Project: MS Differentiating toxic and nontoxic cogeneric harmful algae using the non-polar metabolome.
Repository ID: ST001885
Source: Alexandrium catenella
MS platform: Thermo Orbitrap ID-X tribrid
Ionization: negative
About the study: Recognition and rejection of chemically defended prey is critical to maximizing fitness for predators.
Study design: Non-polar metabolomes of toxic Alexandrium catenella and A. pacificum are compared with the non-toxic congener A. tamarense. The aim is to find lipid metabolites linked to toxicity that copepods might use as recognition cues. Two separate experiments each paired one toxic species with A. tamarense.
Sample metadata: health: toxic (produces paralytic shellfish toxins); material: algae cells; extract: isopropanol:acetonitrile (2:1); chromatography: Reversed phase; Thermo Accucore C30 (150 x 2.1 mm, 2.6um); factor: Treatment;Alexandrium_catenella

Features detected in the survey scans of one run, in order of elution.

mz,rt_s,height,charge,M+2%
879.478,126,2.3e5,1,-
531.319,126,1.5e5,-,-
847.452,126,1.4e5,1,-
670.417,126,1.3e5,-,-
172.830,126,1.2e5,-,-
657.310,126,1.1e5,-,-
421.239,126,1.1e5,-,-
489.261,127,4.3e5,1,-
859.450,127,3.3e5,-,-
791.426,127,1.6e5,1,-
841.438,127,1.4e5,1,-
168.836,127,1.3e5,-,-
662.346,127,2.7e5,1,-
775.430,127,8.8e4,-,-
579.026,127,8.3e4,-,-
847.488,128,5.1e5,1,16
711.501,128,2.8e5,1,-
719.140,128,2.3e5,1,-
871.565,128,2.2e5,1,-
854.543,128,2.1e5,-,-
719.257,128,2.0e5,1,-
437.247,128,1.9e5,-,-
411.348,128,1.8e5,-,-
639.388,128,1.4e5,-,-
413.210,128,9.8e4,-,-
1025.076,128,9.5e4,-,-
501.036,128,9.0e4,-,-
176.998,128,8.8e4,-,-
833.437,129,3.8e5,1,-
987.496,129,3.5e5,1,-
423.291,129,2.5e5,1,-
513.323,129,2.1e5,1,-
401.270,129,1.7e5,-,-
429.286,129,1.6e5,-,-
691.427,129,1.6e5,-,-
351.008,129,1.0e5,-,-
439.286,129,8.9e4,-,-
371.316,129,8.8e4,-,-
495.029,129,8.2e4,-,-
1305.710,129,4.4e5,1,45
511.269,129,4.3e5,1,-
749.425,129,2.1e5,1,-
447.276,129,1.7e5,1,-
345.104,129,1.7e5,-,-
409.332,129,1.4e5,-,-
192.989,129,1.2e5,-,-
861.410,129,1.1e5,-,-
938.996,129,9.9e4,-,-
300.992,129,9.3e4,-,-
453.359,129,8.5e4,-,-
549.275,129,8.3e4,-,-
720.352,130,3.2e5,1,-
395.247,130,3.0e5,1,-
966.541,130,2.6e5,-,-
475.268,130,2.0e5,-,-
665.403,130,1.2e5,-,-
959.501,130,1.1e5,1,-
903.440,130,1.1e5,-,-
440.998,130,8.7e4,-,-
866.510,130,4.0e5,-,-
271.228,131,2.7e5,-,-
564.345,131,2.2e5,1,-
757.438,131,1.5e5,-,-
1283.546,131,1.3e5,1,-
877.462,131,1.3e5,-,-
1297.525,131,1.2e5,1,-
637.372,131,1.1e5,-,-
918.990,131,3.1e5,-,-
691.398,131,2.6e5,1,-
967.544,131,1.4e5,-,-
1190.737,131,1.1e5,-,-
651.305,131,9.6e4,-,-
620.401,131,9.3e4,-,-
653.406,131,8.5e4,-,-
451.039,131,8.2e4,-,-
655.421,132,5.3e5,1,-
739.431,132,4.1e5,1,-
935.484,132,2.8e5,1,-
815.405,132,2.2e5,1,-
961.517,132,2.1e5,1,-
770.418,132,1.7e5,-,-
459.312,132,1.6e5,-,-
413.339,132,1.5e5,-,-
439.274,132,1.4e5,-,-
783.454,132,1.3e5,-,-
595.022,132,8.9e4,-,-
547.022,132,8.6e4,-,-
383.014,132,8.5e4,-,-
1075.511,132,8.4e4,-,-
1039.092,132,8.3e4,-,-
562.323,132,8.3e4,-,-
268.986,132,8.2e4,-,-
489.278,132,2.7e5,1,-
441.301,132,2.5e5,1,-
769.415,132,2.1e5,-,-
628.368,132,2.0e5,1,-
259.002,132,1.6e5,-,-
887.482,132,1.3e5,-,-
500.360,132,1.2e5,-,-
881.449,132,1.1e5,-,-
